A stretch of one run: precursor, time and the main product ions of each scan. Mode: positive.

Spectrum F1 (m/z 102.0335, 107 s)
```text
* 79.016=263
* 88.023=1000
* 89.023=314
* 97.032=377
```

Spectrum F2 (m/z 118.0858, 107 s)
```text
* 94.059=153
* 100.113=210
* 118.084=1000
```

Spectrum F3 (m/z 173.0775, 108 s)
```text
* 111.044=1000
* 132.095=314
* 150.016=786
* 154.028=886
```

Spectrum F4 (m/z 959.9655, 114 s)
```text
* 239.100=1000
* 467.793=804
* 580.972=589
* 618.834=482
* 627.096=553
* 676.051=696
* 685.080=446
* 700.689=839
* 719.063=660
* 733.964=660
* 751.943=607
* 798.909=839
* 838.991=410
* 868.878=286
* 923.988=464
* 943.982=589
* 945.858=571
* 957.995=571
```

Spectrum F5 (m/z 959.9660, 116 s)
```text
* 221.038=313
* 256.971=435
* 323.195=382
* 342.900=374
* 562.713=588
* 569.876=458
* 572.222=221
* 694.153=382
* 704.842=282
* 720.503=473
* 745.112=260
* 749.520=313
* 757.334=237
* 805.170=366
* 874.725=290
* 909.909=305
* 922.008=359
* 959.957=1000
```

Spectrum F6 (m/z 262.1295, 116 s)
```text
* 86.095=680
* 95.049=756
* 125.092=692
* 203.054=577
* 213.784=718
* 219.958=628
* 227.124=603
* 227.160=782
* 234.070=1000
* 238.897=680
* 246.097=628
* 258.749=538
```

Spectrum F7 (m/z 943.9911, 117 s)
```text
* 384.975=205
* 443.129=196
* 590.170=115
* 594.689=138
* 599.854=119
* 658.999=106
* 720.109=115
* 756.103=157
* 771.017=99
* 773.243=131
* 785.943=115
* 793.060=125
* 817.628=144
* 824.966=173
* 900.041=240
* 905.285=90
* 926.492=125
* 943.991=1000
```

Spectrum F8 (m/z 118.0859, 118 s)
```text
* 95.499=295
* 118.086=1000
```

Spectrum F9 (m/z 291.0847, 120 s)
```text
* 123.042=338
* 126.105=483
* 132.065=448
* 139.038=1000
* 140.046=421
* 165.063=393
* 169.050=386
* 171.041=352
* 181.058=476
* 188.072=483
* 202.077=365
* 207.057=379
* 211.132=345
* 231.135=441
* 239.170=414
* 245.032=331
* 273.079=324
* 291.082=724
```

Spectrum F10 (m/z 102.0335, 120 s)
```text
* 79.016=545
* 88.022=962
* 90.534=644
* 99.529=1000
```

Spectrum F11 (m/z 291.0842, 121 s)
```text
* 123.043=266
* 136.073=292
* 137.065=333
* 138.095=266
* 139.039=1000
* 147.046=292
* 151.038=255
* 161.064=250
* 165.055=427
* 166.058=281
* 179.076=276
* 205.149=328
* 207.070=260
* 213.049=250
* 231.117=276
* 244.056=271
* 257.098=318
* 272.190=297
```

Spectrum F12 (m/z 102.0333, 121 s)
```text
* 79.016=407
* 79.101=229
* 88.021=1000
* 97.105=221
```

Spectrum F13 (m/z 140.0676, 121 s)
```text
* 84.919=496
* 95.053=544
* 102.966=384
* 116.966=496
* 117.931=352
* 120.977=512
* 140.065=1000
```

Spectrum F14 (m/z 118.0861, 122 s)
```text
* 116.966=111
* 118.086=1000
* 118.155=25
```

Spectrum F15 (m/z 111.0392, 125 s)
```text
* 96.011=479
* 97.030=1000
* 97.093=504
* 99.980=128
* 101.034=103
* 109.035=590
* 111.040=342
```

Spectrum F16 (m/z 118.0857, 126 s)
```text
* 93.134=241
* 118.085=1000
```

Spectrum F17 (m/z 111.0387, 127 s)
```text
* 74.973=447
* 79.986=487
* 82.997=645
* 87.005=763
* 88.021=1000
* 88.093=290
* 96.942=710
* 97.026=460
* 97.109=395
* 99.012=645
* 102.032=803
```

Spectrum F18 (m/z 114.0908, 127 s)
```text
* 114.026=245
* 114.091=1000
* 114.132=240
* 114.381=114
```

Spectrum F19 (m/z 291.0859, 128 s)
```text
* 120.082=359
* 123.040=305
* 123.065=323
* 124.044=323
* 132.031=335
* 139.039=587
* 140.037=323
* 140.067=299
* 143.047=389
* 147.046=419
* 153.053=311
* 165.045=263
* 165.063=275
* 176.051=281
* 207.063=377
* 231.047=293
* 239.121=311
* 291.083=1000
```

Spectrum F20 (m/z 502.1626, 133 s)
```text
* 137.063=438
* 149.053=363
* 183.100=274
* 189.044=383
* 214.095=301
* 215.059=363
* 230.036=288
* 266.147=397
* 286.116=267
* 291.162=308
* 303.131=425
* 317.085=301
* 384.765=335
* 470.062=411
* 475.114=288
* 499.677=623
* 500.259=288
* 502.165=1000
```

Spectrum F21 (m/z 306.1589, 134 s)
```text
* 107.075=408
* 120.163=508
* 123.043=454
* 137.056=716
* 138.058=438
* 152.041=438
* 160.027=516
* 186.079=315
* 220.129=508
* 237.145=423
* 241.086=523
* 252.241=431
* 254.104=415
* 256.044=339
* 260.004=346
* 267.059=385
* 303.332=469
* 306.158=1000
```

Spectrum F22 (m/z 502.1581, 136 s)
```text
* 123.074=600
* 137.060=1000
* 137.079=510
* 139.067=600
* 149.063=600
* 179.060=600
* 257.137=630
* 267.133=520
* 275.123=630
* 285.212=490
* 303.120=890
* 317.081=790
* 339.064=500
* 398.133=550
* 471.101=620
* 483.138=510
* 499.365=800
* 502.157=800
```

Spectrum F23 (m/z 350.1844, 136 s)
```text
* 123.096=237
* 153.063=150
* 156.061=71
* 185.075=221
* 186.087=285
* 213.098=229
* 247.106=233
* 247.753=253
* 253.091=221
* 268.193=174
* 295.086=142
* 295.113=182
* 327.109=138
* 329.076=162
* 344.374=75
* 347.421=87
* 350.184=1000
```

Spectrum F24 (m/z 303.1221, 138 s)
```text
* 86.095=103
* 132.107=184
* 137.059=1000
* 138.065=98
* 139.069=142
* 140.102=103
* 181.062=111
* 182.790=121
* 185.066=94
* 204.052=123
* 210.111=111
* 238.031=111
* 244.882=105
* 253.085=96
* 267.116=96
* 274.112=119
* 281.087=111
* 288.127=113
```

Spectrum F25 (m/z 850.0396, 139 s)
```text
* 186.082=342
* 225.040=342
* 241.982=428
* 253.038=349
* 271.928=487
* 320.090=460
* 343.114=342
* 369.088=480
* 397.146=368
* 451.002=388
* 459.046=349
* 501.161=1000
* 502.164=658
* 645.246=342
* 669.605=460
* 807.993=645
* 847.720=362
* 850.049=645
```

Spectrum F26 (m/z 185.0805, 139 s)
```text
* 88.952=441
* 132.969=287
* 143.962=308
* 151.074=329
* 153.053=434
* 167.102=238
* 168.802=210
* 169.107=545
* 170.057=392
* 185.078=1000
```

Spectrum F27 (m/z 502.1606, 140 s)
```text
* 106.049=357
* 173.078=237
* 201.126=280
* 239.060=299
* 253.107=184
* 267.104=222
* 275.054=353
* 297.128=198
* 307.108=266
* 317.081=203
* 333.951=203
* 395.231=208
* 399.948=193
* 415.137=179
* 428.085=193
* 441.991=237
* 464.180=271
* 502.160=1000
```

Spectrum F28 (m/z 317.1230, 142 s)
```text
* 149.063=517
* 152.068=608
* 161.062=467
* 162.032=508
* 168.075=500
* 170.057=550
* 184.075=533
* 194.056=675
* 209.083=1000
* 210.085=450
* 227.085=667
* 235.090=517
* 251.089=592
* 262.978=575
* 263.097=608
* 281.106=667
* 281.132=508
* 282.205=483
```

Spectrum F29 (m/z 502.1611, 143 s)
```text
* 134.146=315
* 181.093=718
* 182.025=609
* 199.093=522
* 206.056=511
* 221.080=435
* 236.959=576
* 243.131=359
* 257.092=468
* 279.939=609
* 283.138=565
* 307.201=402
* 320.891=598
* 471.071=402
* 481.279=511
* 484.183=391
* 500.272=413
* 502.157=1000
```

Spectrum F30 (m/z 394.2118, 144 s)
```text
* 102.056=340
* 147.079=351
* 149.019=535
* 149.063=324
* 183.092=270
* 208.090=297
* 213.118=276
* 252.949=227
* 289.214=313
* 304.066=243
* 347.191=227
* 357.189=254
* 364.139=324
* 376.152=232
* 377.179=243
* 377.213=238
* 392.260=340
* 394.214=1000
```

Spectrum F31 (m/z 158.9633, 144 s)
```text
* 87.948=596
* 113.960=431
* 131.973=1000
* 141.087=578
* 141.168=193
```

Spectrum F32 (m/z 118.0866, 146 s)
```text
* 78.992=168
* 118.087=1000
```

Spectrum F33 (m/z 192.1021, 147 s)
```text
* 127.963=136
* 150.086=176
* 151.087=179
* 161.112=147
* 192.099=1000
```

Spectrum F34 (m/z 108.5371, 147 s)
```text
* 97.515=295
* 97.699=179
* 98.513=1000
* 99.171=58
```

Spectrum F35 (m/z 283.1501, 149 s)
```text
* 100.044=546
* 133.962=352
* 137.135=555
* 139.046=555
* 149.078=370
* 155.079=518
* 191.105=472
* 241.056=435
* 243.128=500
* 243.236=370
* 246.153=361
* 249.160=491
* 266.140=491
* 266.182=361
* 268.145=509
* 273.037=380
* 281.147=750
* 283.153=1000
```

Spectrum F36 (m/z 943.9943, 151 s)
```text
* 163.077=395
* 164.981=421
* 177.095=506
* 291.087=388
* 343.150=283
* 345.164=296
* 348.140=283
* 375.159=388
* 376.103=349
* 446.210=309
* 457.093=309
* 493.157=309
* 604.077=309
* 616.576=441
* 626.966=309
* 763.121=309
* 886.210=335
* 943.988=1000
```

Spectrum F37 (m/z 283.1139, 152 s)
```text
* 85.106=158
* 110.010=227
* 121.097=192
* 123.076=165
* 151.038=162
* 153.018=192
* 171.119=262
* 177.002=177
* 225.109=219
* 225.180=219
* 242.010=192
* 245.085=258
* 264.094=158
* 265.136=173
* 267.169=192
* 268.070=162
* 277.026=173
* 283.114=1000
```

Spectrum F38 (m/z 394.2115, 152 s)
```text
* 128.068=522
* 134.042=701
* 155.108=463
* 157.083=985
* 180.078=522
* 188.069=701
* 192.109=776
* 197.009=478
* 197.118=791
* 209.072=911
* 262.089=687
* 285.115=597
* 325.124=567
* 331.225=597
* 334.271=1000
* 348.184=881
* 352.139=836
* 394.211=612
```

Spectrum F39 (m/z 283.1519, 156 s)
```text
* 99.044=303
* 141.107=343
* 145.049=298
* 171.078=242
* 171.221=410
* 172.065=281
* 193.050=236
* 195.022=292
* 215.000=281
* 231.111=253
* 251.080=309
* 252.134=354
* 261.066=332
* 265.153=534
* 267.085=275
* 269.210=292
* 278.869=303
* 283.149=1000
```

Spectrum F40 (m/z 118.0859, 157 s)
```text
* 93.925=166
* 118.086=1000
```

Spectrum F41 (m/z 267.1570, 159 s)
```text
* 109.065=254
* 123.085=293
* 125.058=271
* 151.121=249
* 161.014=204
* 179.111=215
* 181.085=260
* 191.146=265
* 193.122=271
* 209.115=249
* 232.163=199
* 233.143=276
* 239.010=204
* 249.144=243
* 250.936=199
* 251.166=276
* 252.109=199
* 267.156=1000
```

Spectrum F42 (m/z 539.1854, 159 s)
```text
* 100.996=375
* 151.038=484
* 151.072=469
* 175.038=492
* 185.082=422
* 193.089=516
* 265.025=375
* 282.138=398
* 284.152=438
* 291.908=391
* 295.154=438
* 312.025=656
* 317.120=367
* 380.991=414
* 484.152=406
* 493.170=398
* 532.230=375
* 539.188=1000
```

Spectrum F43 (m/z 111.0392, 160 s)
```text
* 74.973=1000
* 96.013=985
* 99.008=797
```

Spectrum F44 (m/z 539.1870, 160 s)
```text
* 161.059=157
* 175.032=311
* 177.042=151
* 193.091=143
* 213.052=168
* 238.114=143
* 240.072=176
* 246.107=179
* 296.180=173
* 316.151=162
* 327.138=159
* 337.090=157
* 362.132=148
* 395.480=165
* 400.131=176
* 441.164=162
* 484.188=190
* 539.191=1000
```

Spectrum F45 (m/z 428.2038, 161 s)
```text
* 85.064=287
* 104.107=401
* 124.996=325
* 167.105=287
* 173.023=439
* 184.073=1000
* 189.112=318
* 211.086=376
* 226.103=312
* 233.119=248
* 247.106=312
* 297.101=229
* 305.083=287
* 351.143=274
* 385.108=242
* 385.229=299
* 410.182=401
* 428.205=764
```

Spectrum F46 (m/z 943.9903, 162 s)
```text
* 145.097=353
* 209.063=420
* 225.079=360
* 248.091=313
* 266.052=340
* 271.092=353
* 271.119=420
* 314.149=393
* 355.025=380
* 378.957=313
* 395.002=367
* 395.140=353
* 402.145=327
* 549.162=387
* 581.974=347
* 644.555=480
* 653.519=567
* 943.982=1000
```

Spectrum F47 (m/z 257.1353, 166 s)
```text
* 85.102=130
* 119.919=64
* 121.102=155
* 151.075=139
* 163.072=166
* 163.120=155
* 164.106=130
* 179.108=133
* 181.117=155
* 238.114=78
* 240.174=102
* 241.151=144
* 245.110=166
* 257.137=1000
```

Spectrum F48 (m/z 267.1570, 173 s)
```text
* 121.065=137
* 122.909=47
* 124.867=75
* 139.069=93
* 163.110=184
* 184.885=16
* 185.066=65
* 194.143=158
* 231.144=137
* 235.846=83
* 248.991=96
* 249.117=171
* 249.151=117
* 250.039=65
* 250.952=174
* 267.156=1000
```

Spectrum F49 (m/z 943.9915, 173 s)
```text
* 140.067=385
* 358.156=311
* 359.063=311
* 381.026=348
* 388.157=304
* 408.084=415
* 455.934=326
* 485.067=311
* 599.065=407
* 608.258=355
* 610.098=363
* 629.218=474
* 690.131=430
* 858.637=378
* 868.275=467
* 902.028=319
* 921.990=400
* 943.992=1000
```

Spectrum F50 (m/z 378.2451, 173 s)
```text
* 95.088=589
* 139.108=567
* 171.101=578
* 173.109=544
* 175.134=767
* 202.109=533
* 221.062=600
* 230.143=667
* 249.179=567
* 273.017=578
* 293.017=1000
* 319.155=711
* 324.211=833
* 325.230=811
* 342.215=878
* 359.067=633
* 363.156=822
* 363.230=622
```

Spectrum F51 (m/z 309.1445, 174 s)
```text
* 85.067=384
* 127.072=305
* 139.055=470
* 151.116=397
* 156.130=318
* 165.050=371
* 172.070=298
* 181.048=344
* 181.067=351
* 228.104=411
* 229.126=371
* 238.777=305
* 267.068=358
* 275.147=358
* 275.183=364
* 291.128=305
* 293.116=397
* 309.145=1000
```

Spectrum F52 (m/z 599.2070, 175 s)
```text
* 158.907=321
* 159.095=309
* 167.070=585
* 189.052=304
* 205.040=293
* 219.059=298
* 219.098=437
* 228.074=321
* 231.093=304
* 236.097=298
* 251.125=304
* 314.047=309
* 355.111=343
* 360.136=337
* 371.153=381
* 386.142=309
* 533.148=348
* 599.211=1000
```

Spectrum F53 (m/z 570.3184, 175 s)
```text
* 148.082=193
* 218.090=228
* 234.118=247
* 249.110=712
* 250.111=212
* 267.125=218
* 268.123=183
* 347.124=180
* 357.122=215
* 375.112=206
* 381.164=193
* 389.160=190
* 391.143=250
* 411.093=196
* 484.170=187
* 515.302=183
* 525.414=199
* 570.318=1000
```

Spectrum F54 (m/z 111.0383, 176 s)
```text
* 81.521=459
* 90.526=568
* 93.046=304
* 97.027=378
* 98.512=432
* 99.529=757
* 108.537=1000
```

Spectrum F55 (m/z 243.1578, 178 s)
```text
* 83.046=594
* 101.064=725
* 107.094=971
* 109.063=1000
* 111.117=971
* 123.081=870
* 125.101=826
* 149.095=638
* 151.109=681
* 153.087=580
* 159.093=652
* 165.091=855
* 189.087=565
* 197.123=870
* 207.142=957
* 209.112=826
* 225.109=898
* 226.172=638
```

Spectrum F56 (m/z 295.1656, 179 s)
```text
* 99.056=298
* 109.104=243
* 125.094=276
* 133.114=332
* 139.047=646
* 149.133=409
* 151.036=282
* 156.103=215
* 157.076=221
* 181.048=243
* 189.090=204
* 225.008=293
* 234.109=387
* 247.143=332
* 251.106=193
* 277.116=265
* 293.133=254
* 295.163=1000
```

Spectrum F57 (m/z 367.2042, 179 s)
```text
* 139.001=390
* 151.084=390
* 185.088=489
* 203.091=354
* 217.125=532
* 218.995=390
* 223.094=326
* 244.988=354
* 259.075=376
* 265.107=340
* 303.046=468
* 311.120=511
* 322.085=383
* 323.177=376
* 331.135=354
* 351.186=362
* 365.155=603
* 367.207=1000
```

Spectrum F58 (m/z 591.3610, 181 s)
```text
* 86.095=385
* 87.042=374
* 89.060=599
* 133.084=578
* 140.065=326
* 193.064=289
* 197.078=412
* 209.088=364
* 219.071=396
* 221.136=471
* 271.056=294
* 337.035=412
* 344.673=422
* 407.156=294
* 415.065=310
* 459.038=401
* 535.905=406
* 591.360=1000
```

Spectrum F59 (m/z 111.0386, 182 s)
```text
* 87.003=604
* 98.510=1000
* 99.640=223
```

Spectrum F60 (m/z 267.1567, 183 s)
```text
* 75.042=118
* 95.016=76
* 141.090=32
* 147.079=60
* 158.995=97
* 161.059=76
* 168.113=101
* 189.947=63
* 201.008=58
* 249.111=104
* 250.102=56
* 251.075=71
* 251.110=103
* 267.156=1000
```

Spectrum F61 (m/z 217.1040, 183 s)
```text
* 113.064=433
* 131.083=537
* 143.112=672
* 155.064=880
* 174.969=537
* 194.937=746
* 201.154=537
* 217.102=1000
```

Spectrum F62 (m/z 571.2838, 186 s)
```text
* 97.064=264
* 161.057=294
* 167.087=238
* 181.056=247
* 193.080=268
* 225.148=238
* 268.982=243
* 285.130=298
* 286.135=289
* 294.134=255
* 307.110=447
* 309.148=1000
* 310.191=315
* 313.121=238
* 405.182=383
* 412.093=251
* 423.183=264
* 569.265=332
```

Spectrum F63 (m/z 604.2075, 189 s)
```text
* 85.027=96
* 125.023=90
* 145.049=92
* 165.049=142
* 184.067=107
* 185.043=113
* 192.945=102
* 197.081=161
* 215.070=92
* 227.115=90
* 331.119=148
* 341.106=100
* 341.323=104
* 421.162=91
* 440.137=233
* 441.147=100
* 483.160=91
* 604.205=1000
```

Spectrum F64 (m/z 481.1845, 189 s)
```text
* 137.058=1000
* 155.101=280
* 165.072=303
* 167.074=280
* 195.011=284
* 201.129=289
* 203.071=243
* 233.061=257
* 236.176=275
* 270.102=257
* 282.092=252
* 285.108=353
* 297.109=771
* 329.126=298
* 376.145=289
* 427.111=275
* 433.159=596
* 442.151=243
```

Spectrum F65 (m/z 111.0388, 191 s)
```text
* 74.985=526
* 87.005=1000
* 88.025=600
* 97.027=790
* 99.012=674
* 105.015=631
* 108.017=610
* 111.042=642
```

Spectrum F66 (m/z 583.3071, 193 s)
```text
* 181.050=125
* 223.020=108
* 261.144=121
* 267.164=99
* 275.167=138
* 308.105=140
* 340.130=106
* 395.203=1000
* 396.203=392
* 397.120=163
* 397.218=108
* 398.820=104
* 399.110=116
* 401.146=97
* 441.156=95
* 465.261=95
* 536.196=104
* 539.899=110
```

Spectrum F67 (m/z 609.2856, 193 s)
```text
* 85.027=184
* 161.062=218
* 167.071=153
* 173.058=145
* 181.054=221
* 185.066=147
* 193.083=164
* 195.030=173
* 205.078=156
* 233.074=1000
* 269.139=173
* 324.104=150
* 361.168=159
* 421.181=360
* 425.133=150
* 433.077=161
* 449.166=147
* 526.308=156
```

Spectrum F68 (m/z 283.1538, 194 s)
```text
* 99.049=183
* 111.082=208
* 136.085=158
* 163.112=137
* 165.083=155
* 177.113=236
* 177.164=194
* 183.132=194
* 188.118=137
* 201.129=158
* 206.879=85
* 239.146=176
* 241.115=201
* 246.232=218
* 249.110=243
* 262.034=134
* 264.069=158
* 283.153=1000
```

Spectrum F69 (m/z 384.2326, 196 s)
```text
* 89.061=69
* 105.036=64
* 124.080=76
* 133.089=77
* 146.105=82
* 155.101=76
* 170.995=71
* 175.137=60
* 181.045=75
* 221.130=77
* 233.137=59
* 271.102=61
* 283.175=57
* 309.209=84
* 361.263=85
* 367.265=70
* 382.216=134
* 384.235=1000
```

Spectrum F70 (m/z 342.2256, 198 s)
```text
* 95.086=796
* 107.087=1000
* 121.104=796
* 126.101=759
* 161.100=723
* 169.063=723
* 176.056=771
* 179.146=687
* 191.108=759
* 198.068=880
* 204.078=747
* 225.163=723
* 249.179=687
* 258.836=759
* 302.101=796
* 307.158=771
* 309.114=723
* 315.073=771
```

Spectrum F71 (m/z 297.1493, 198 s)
```text
* 107.044=749
* 133.066=705
* 192.106=321
* 198.026=340
* 199.079=453
* 211.077=333
* 211.233=327
* 223.073=346
* 224.090=314
* 238.096=403
* 239.127=340
* 261.118=308
* 261.145=340
* 278.136=459
* 279.132=522
* 279.201=409
* 280.183=321
* 297.152=1000
```

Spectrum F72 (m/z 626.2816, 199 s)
```text
* 181.044=460
* 213.087=492
* 235.990=573
* 256.974=484
* 265.070=460
* 279.134=476
* 284.129=476
* 309.124=484
* 310.147=516
* 315.159=903
* 316.157=516
* 319.113=500
* 341.088=516
* 379.216=645
* 414.130=564
* 418.083=573
* 477.212=1000
* 509.564=589
```

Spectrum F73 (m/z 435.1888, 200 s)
```text
* 107.049=453
* 139.050=615
* 140.058=253
* 167.068=143
* 181.047=310
* 219.107=148
* 221.091=148
* 234.082=167
* 253.158=161
* 267.117=146
* 281.064=182
* 323.127=164
* 364.185=198
* 369.822=169
* 399.034=193
* 417.246=154
* 419.976=143
* 435.189=1000
```

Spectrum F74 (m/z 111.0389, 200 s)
```text
* 83.088=818
* 87.003=1000
* 96.011=909
* 99.012=1000
* 100.089=260
* 107.009=779
* 108.016=727
```

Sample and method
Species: Homo sapiens
Instrument: maXis
Material: skin swab, Arm
Time: week 8.5
Clinical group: healthy
Treatment: personal products resumed
Method: C18 positive ESI, maXis Q-TOF
Data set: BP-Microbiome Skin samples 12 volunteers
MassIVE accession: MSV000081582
